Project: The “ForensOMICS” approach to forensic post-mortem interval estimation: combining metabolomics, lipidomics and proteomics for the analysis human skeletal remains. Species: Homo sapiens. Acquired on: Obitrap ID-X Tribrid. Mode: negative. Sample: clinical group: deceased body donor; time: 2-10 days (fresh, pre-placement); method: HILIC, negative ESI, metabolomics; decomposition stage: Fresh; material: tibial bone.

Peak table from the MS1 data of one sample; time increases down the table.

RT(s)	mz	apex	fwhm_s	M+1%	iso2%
196	521.383	1.2e5	6	31	-
197	862.609	9.3e4	18	-	-
197	507.349	5.7e4	5	-	-
197	412.121	5.7e4	13	-	-
197	730.328	5.4e4	22	-	-
197	513.334	5.4e4	8	-	-
197	808.600	2.0e5	27	-	-
197	523.362	8.8e4	9	31	-
197	559.344	7.5e4	23	-	-
197	816.568	4.8e4	13	-	-
197	677.432	4.0e4	4	-	-
197	979.666	3.9e4	14	-	-
198	723.502	5.0e4	17	-	-
199	593.477	1.1e5	11	-	-
199	581.138	5.7e4	11	42	-
199	815.459	3.9e4	6	-	-
200	801.480	2.2e5	8	43	16
200	1054.706	6.5e4	24	-	-
200	799.464	6.3e4	7	-	-
200	841.474	5.0e4	7	-	-
200	825.480	4.7e4	10	69	-
200	843.488	4.6e4	9	-	-
200	445.083	6.9e4	9	-	-
200	726.516	6.7e4	12	-	-
200	728.530	3.9e4	5	-	-
200	888.608	3.8e4	10	-	-
201	747.506	6.1e4	8	-	-
201	674.447	5.3e4	12	-	-
201	890.601	4.3e4	14	-	-
201	897.626	7.1e4	8	78	-
201	914.622	5.5e4	6	-	-
201	695.470	5.2e4	8	-	-
201	917.593	5.1e4	10	-	-
201	740.602	4.9e4	7	-	-
201	650.367	4.8e4	11	-	-
201	594.480	4.5e4	11	-	-
201	730.572	4.3e4	6	-	-
201	929.610	4.1e4	12	-	-
201	750.479	4.1e4	37	-	-
201	927.599	3.9e4	5	-	-
202	481.329	2.3e5	7	45	36
202	805.580	2.2e5	35	57	-
202	508.348	2.1e5	9	-	-
202	755.491	1.9e5	7	67	-
202	833.574	1.6e5	9	43	-
202	720.488	1.4e5	6	-	-
202	779.565	1.4e5	35	-	-
202	891.617	1.2e5	19	-	-
202	1011.687	1.1e5	9	60	-
202	1035.693	1.1e5	13	-	-
202	772.483	1.0e5	16	57	-
202	808.562	9.8e4	9	-	-
202	1027.682	9.1e4	9	71	-
202	527.288	8.4e4	7	-	-
202	766.553	8.4e4	21	-	-
202	715.454	8.1e4	8	-	-
202	468.313	7.7e4	3	-	-
202	925.768	7.5e4	4	-	-
202	839.584	7.4e4	29	79	-
202	1026.673	7.1e4	7	-	-
202	411.268	6.9e4	7	-	-
202	752.494	6.8e4	11	-	-
202	1069.695	6.5e4	3	-	-
202	987.676	6.1e4	28	80	-
202	885.585	5.6e4	10	78	-
202	452.860	5.5e4	4	-	-
202	689.437	5.0e4	9	-	-
202	985.668	4.9e4	8	-	-
202	769.505	4.9e4	8	-	-
202	469.127	4.7e4	11	-	-
202	606.322	4.6e4	32	-	-
202	909.586	4.5e4	15	-	-
202	641.105	4.5e4	19	-	-
202	826.571	4.4e4	5	-	-
202	617.182	4.4e4	8	-	-
202	739.497	4.1e4	15	-	-
202	596.390	3.9e4	4	-	-
202	559.302	3.9e4	7	-	-
202	871.567	3.8e4	15	-	-
202	697.523	2.3e5	6	44	-
202	861.606	1.9e5	16	-	-
202	699.461	1.9e5	7	-	-
202	719.481	1.8e5	8	-	-
202	726.480	1.7e5	9	-	-
202	763.643	1.7e5	4	58	-
202	746.504	1.6e5	9	-	-
202	452.921	1.4e5	27	-	-
202	995.697	1.4e5	7	-	-
202	721.486	1.2e5	8	43	-
202	447.346	1.2e5	4	-	-
202	735.502	1.1e5	10	47	-
202	1038.710	1.1e5	9	-	-
202	1022.717	1.0e5	13	-	-
202	832.600	1.0e5	42	-	-
202	1009.675	9.9e4	8	80	-
202	881.594	9.7e4	20	-	-
202	439.282	9.3e4	6	36	35
202	895.611	8.8e4	8	60	-
202	693.466	8.4e4	6	-	-
202	893.632	8.0e4	47	68	-
202	889.600	7.7e4	6	-	-
202	431.191	7.3e4	6	-	-
202	390.890	7.0e4	7	-	-
202	907.610	6.9e4	11	62	-
202	828.547	6.7e4	6	-	-
202	911.604	6.5e4	12	-	-
202	570.337	6.4e4	8	-	-
202	433.294	6.3e4	8	-	-
202	512.176	5.9e4	6	-	-
202	461.362	5.8e4	5	-	-
202	983.658	5.8e4	12	-	-
202	869.594	5.8e4	12	-	-
202	813.603	5.7e4	22	-	-
202	1014.706	5.5e4	22	-	-
202	939.634	5.5e4	6	-	-
202	797.500	5.4e4	12	78	-
202	591.355	5.2e4	3	-	-
202	853.562	5.1e4	16	-	-
202	451.175	5.1e4	3	-	-
202	397.087	4.8e4	4	-	-
202	849.565	4.5e4	5	-	-
202	898.587	4.4e4	31	-	-
202	753.476	4.3e4	9	-	-
202	768.489	4.2e4	19	-	-
202	855.448	4.2e4	8	-	-
202	671.428	4.0e4	9	-	-
202	384.873	4.0e4	25	-	-
203	707.507	1.2e5	19	49	-
203	381.193	1.1e5	5	-	-
203	697.444	7.2e4	9	-	-
203	1055.716	6.8e4	30	-	-
203	458.877	5.7e4	13	-	-
203	545.313	5.5e4	7	-	-
203	549.195	5.4e4	7	-	-
203	928.600	4.3e4	10	-	-
203	402.161	3.9e4	3	-	-
204	718.472	2.2e5	8	-	-
204	691.452	1.7e5	6	68	-
204	963.673	1.1e5	14	67	-
204	509.350	8.7e4	16	-	-
204	1036.695	8.2e4	16	-	-
204	592.295	7.9e4	5	-	-
204	439.352	7.5e4	12	-	-
204	561.300	7.0e4	7	-	-
204	921.626	6.4e4	5	-	-
204	1025.670	6.4e4	12	-	-
204	619.387	5.0e4	6	-	-
204	692.538	4.8e4	6	-	-
204	732.438	4.7e4	18	-	-
204	872.571	4.5e4	8	-	-
204	659.466	4.3e4	11	-	-
204	912.605	6.3e4	9	93	-
204	854.563	5.0e4	11	-	-
204	930.613	4.4e4	9	-	-
204	903.581	4.4e4	19	-	-
204	415.232	4.3e4	5	-	-
205	938.621	4.1e4	9	-	-
205	717.469	2.2e5	9	-	-
205	531.344	8.4e4	9	-	-
205	558.363	7.0e4	9	-	-
205	499.354	4.8e4	6	-	-
205	807.524	4.7e4	9	-	-
205	999.653	4.5e4	8	-	-
205	526.865	4.2e4	14	-	-
206	744.488	2.2e5	9	41	-
206	564.388	2.0e5	5	44	-
206	765.549	1.6e5	25	-	-
206	509.383	1.2e5	6	36	-
206	517.388	8.6e4	6	-	-
206	362.281	8.4e4	5	-	-
206	742.473	8.3e4	11	-	-
206	716.457	8.0e4	11	-	-
206	541.336	6.8e4	6	-	-
206	849.491	6.5e4	9	-	-
206	1005.682	6.4e4	15	-	-
206	779.493	6.1e4	14	-	-
206	771.481	4.4e4	16	-	-
206	614.433	4.0e4	7	-	-
207	845.610	2.3e5	24	59	-
207	752.530	1.4e5	5	-	-
207	495.367	1.3e5	15	-	-
207	865.637	1.3e5	32	-	-
207	841.599	6.1e4	7	-	-
207	843.486	3.9e4	5	-	-
207	372.310	1.8e5	5	20	-
207	593.365	1.3e5	8	43	-
207	777.549	1.1e5	20	56	-
208	613.430	8.5e4	8	-	-
208	842.476	4.5e4	7	-	-
208	681.492	1.5e5	7	43	-
208	799.464	8.9e4	6	49	-
208	738.521	5.7e4	23	-	-
209	825.480	1.3e5	10	53	-
209	803.565	1.0e5	21	-	-
210	737.518	1.2e5	16	-	-
210	841.474	5.6e4	9	-	-
211	875.622	2.2e5	25	59	-
211	403.262	1.4e5	5	26	-
211	746.166	1.0e5	5	61	52
211	719.147	9.8e4	5	65	91
211	834.546	7.4e4	12	-	-
211	387.095	6.9e4	6	-	-
211	829.601	1.7e5	7	49	-
211	804.568	5.6e4	23	-	-
211	496.371	4.6e4	12	-	-
213	597.435	4.6e4	8	-	-
213	643.476	4.5e4	42	-	-
213	835.552	4.4e4	14	-	-
213	763.534	1.3e5	13	49	-
213	615.424	9.1e4	5	44	-
213	531.344	8.4e4	6	-	-
213	655.352	6.2e4	8	48	-
214	541.373	1.5e5	6	-	-
214	639.446	8.7e4	15	55	-
214	444.222	5.2e4	5	-	-
214	451.341	4.4e4	5	-	-
214	381.227	2.3e5	6	29	-
214	495.220	8.5e4	6	-	-
214	871.612	8.1e4	8	67	-
215	721.524	1.9e5	26	45	-
215	855.616	1.8e5	8	60	-
215	571.435	5.2e4	5	45	-
215	885.583	4.0e4	16	-	-
215	818.550	3.9e4	12	-	-
216	825.606	1.4e5	34	53	-
216	641.461	1.0e5	21	53	-
216	869.631	7.5e4	20	51	-
216	466.243	6.3e4	6	-	-
216	858.612	5.1e4	19	-	-
216	867.577	4.6e4	31	-	-
217	589.430	1.0e5	7	35	-
217	753.511	4.1e4	14	-	-
217	458.877	4.0e4	13	-	-
217	861.568	6.3e4	12	-	-
217	596.487	5.1e4	9	-	-
217	606.420	4.5e4	9	58	-
218	913.582	1.0e5	6	73	-
218	658.452	6.3e4	14	-	-
218	895.648	5.6e4	27	-	-
218	701.519	5.5e4	18	46	-
219	747.539	2.3e5	24	54	-
220	862.573	4.8e4	16	-	-
220	615.446	1.3e5	9	-	-
220	632.436	6.4e4	7	44	-
220	656.436	4.1e4	20	-	-
220	919.608	4.1e4	51	-	-
221	853.636	2.3e5	15	-	-
221	868.620	9.6e4	45	-	-
221	978.590	6.1e4	6	47	-
221	816.538	4.5e4	10	-	-
221	951.572	1.1e5	6	63	57
221	657.448	8.8e4	14	-	-
221	915.596	8.8e4	7	74	-
221	719.508	6.1e4	25	-	-
221	879.192	5.2e4	6	70	65
221	605.417	4.5e4	9	-	-
222	887.585	5.3e4	16	-	-
222	616.449	5.2e4	7	-	-
222	863.622	1.8e5	40	57	-
222	741.549	4.4e4	10	-	-
222	523.362	4.0e4	6	-	-
223	866.641	8.6e4	28	-	-
223	957.189	5.3e4	3	-	-
224	879.653	2.1e5	20	55	-
224	854.641	9.5e4	18	-	-
224	1031.712	7.5e4	20	-	-
224	666.465	6.6e4	22	-	-
224	745.524	4.9e4	11	-	-
224	684.468	1.5e5	18	-	-
224	807.469	6.1e4	17	-	-
224	781.453	5.7e4	14	60	-
224	774.558	5.7e4	25	-	-
224	1009.750	4.4e4	7	-	-
224	955.189	4.4e4	6	91	-
225	623.450	4.5e4	26	-	-
225	480.368	3.9e4	6	-	-
225	733.487	6.6e4	13	63	-
225	539.357	4.1e4	15	-	-
226	727.534	8.6e4	18	-	-
226	751.533	4.6e4	20	-	-
226	848.631	1.7e5	20	-	-
226	665.461	1.3e5	17	-	-
226	1057.733	5.4e4	14	-	-
226	608.427	4.8e4	8	48	-
226	482.383	4.6e4	6	-	-
226	920.608	4.5e4	33	-	-
226	572.342	4.1e4	10	-	-
227	801.586	1.6e5	21	64	-
228	899.603	4.5e4	33	-	-
228	1015.720	1.5e5	17	75	45
228	682.452	1.1e5	15	-	-
228	989.693	9.9e4	15	65	-
228	779.438	7.1e4	10	-	-
228	677.473	4.7e4	21	-	-
228	1058.735	4.4e4	16	-	-
228	728.537	4.1e4	20	-	-
229	1045.701	4.4e4	23	-	-
229	799.569	4.2e4	28	-	-
229	451.341	2.2e5	6	26	-
229	1032.716	5.3e4	22	-	-
230	1093.733	4.3e4	8	72	-
231	753.549	1.5e5	12	48	-
231	1039.724	1.3e5	28	-	-
231	1041.738	1.2e5	15	72	41
231	1029.700	1.0e5	25	-	-
231	1027.753	8.0e4	8	-	-
231	738.558	8.0e4	7	-	-
231	611.451	5.4e4	6	-	-
231	818.550	3.9e4	10	-	-
231	1014.709	1.0e5	17	-	-
231	692.480	7.2e4	17	-	-
233	681.449	5.0e4	18	-	-
233	871.611	4.3e4	19	-	-
234	823.625	2.3e5	12	-	-
234	1023.730	1.7e5	25	-	-
234	691.477	1.6e5	19	-	-
234	773.554	1.2e5	23	-	-
234	1040.727	1.1e5	20	-	-
234	708.467	1.1e5	20	-	-
234	998.717	8.6e4	17	-	-
234	947.680	8.2e4	28	66	-
234	1030.705	7.7e4	18	-	-
234	965.688	6.7e4	18	-	-
234	806.456	6.1e4	11	-	-
234	731.330	5.2e4	40	-	-
234	1056.721	4.8e4	32	-	-
234	1034.678	4.7e4	31	-	-
234	874.589	4.4e4	23	-	-
234	877.637	1.5e5	37	-	-
234	841.601	1.2e5	20	53	-
234	973.695	1.1e5	11	52	-
234	991.703	9.0e4	16	-	-
234	566.246	8.7e4	5	45	74
234	783.470	8.0e4	9	49	-
234	949.695	6.9e4	25	-	-
234	805.454	6.7e4	15	-	-
234	710.526	5.7e4	11	-	-
234	740.536	5.5e4	49	-	-
234	1046.708	3.9e4	10	-	-
235	452.268	1.1e5	5	30	63
235	442.240	7.1e4	5	-	-
236	469.259	1.4e5	5	27	60
236	444.237	6.1e4	5	-	-
236	867.617	1.7e5	32	-	-
236	1024.734	1.0e5	22	-	-
236	573.414	6.4e4	6	32	-
236	841.561	4.8e4	11	-	-
236	855.617	4.3e4	8	48	-
236	885.621	4.2e4	13	-	-
236	868.578	4.0e4	17	-	-
237	849.642	2.2e5	6	47	-
237	883.610	1.4e5	23	-	-
237	1013.706	1.4e5	24	-	-
237	735.539	1.4e5	16	48	-
237	709.524	1.0e5	12	-	-
237	858.599	9.0e4	18	-	-
237	571.434	8.4e4	6	38	-
237	878.641	7.9e4	37	-	-
237	655.433	5.1e4	23	-	-
237	900.604	4.9e4	17	-	-
237	837.638	4.5e4	8	-	-
237	650.866	4.5e4	29	-	-
237	913.614	4.1e4	31	-	-
237	438.287	3.9e4	52	-	-
237	1027.686	7.3e4	32	91	-
237	879.578	4.1e4	27	-	-
238	809.485	6.7e4	10	-	-
241	861.642	2.1e5	12	56	-
241	857.597	1.6e5	19	-	-
241	671.506	1.5e5	42	-	-
241	797.611	1.1e5	11	-	-
241	769.573	5.2e4	15	-	-
241	1033.674	4.0e4	47	-	-
241	611.450	4.0e4	6	-	-
242	698.526	7.5e4	50	-	-
242	737.555	1.4e5	21	-	-
242	1167.695	5.5e4	6	56	-
242	873.585	5.3e4	10	-	-
243	423.310	1.0e5	6	36	60
243	383.351	5.5e4	21	-	-
243	637.466	4.7e4	10	-	-
244	824.630	1.1e5	8	-	-
244	950.699	4.9e4	36	-	-
244	459.325	9.2e4	6	38	-
244	780.568	8.1e4	22	-	-
245	768.569	1.6e5	15	-	-
245	884.612	8.1e4	30	-	-
245	672.511	5.2e4	46	54	-
245	794.507	4.3e4	7	68	-
247	939.634	4.6e4	35	-	-
247	797.449	4.3e4	16	-	-
248	700.462	8.0e4	14	-	-
248	894.595	4.2e4	34	-	-
249	709.487	1.8e5	17	-	-
249	732.525	8.6e4	11	71	-
249	412.121	5.8e4	146	-	-
249	836.558	4.7e4	14	-	-
249	873.580	4.3e4	11	-	-
250	723.539	1.3e5	16	-	-
251	806.584	9.3e4	13	-	-
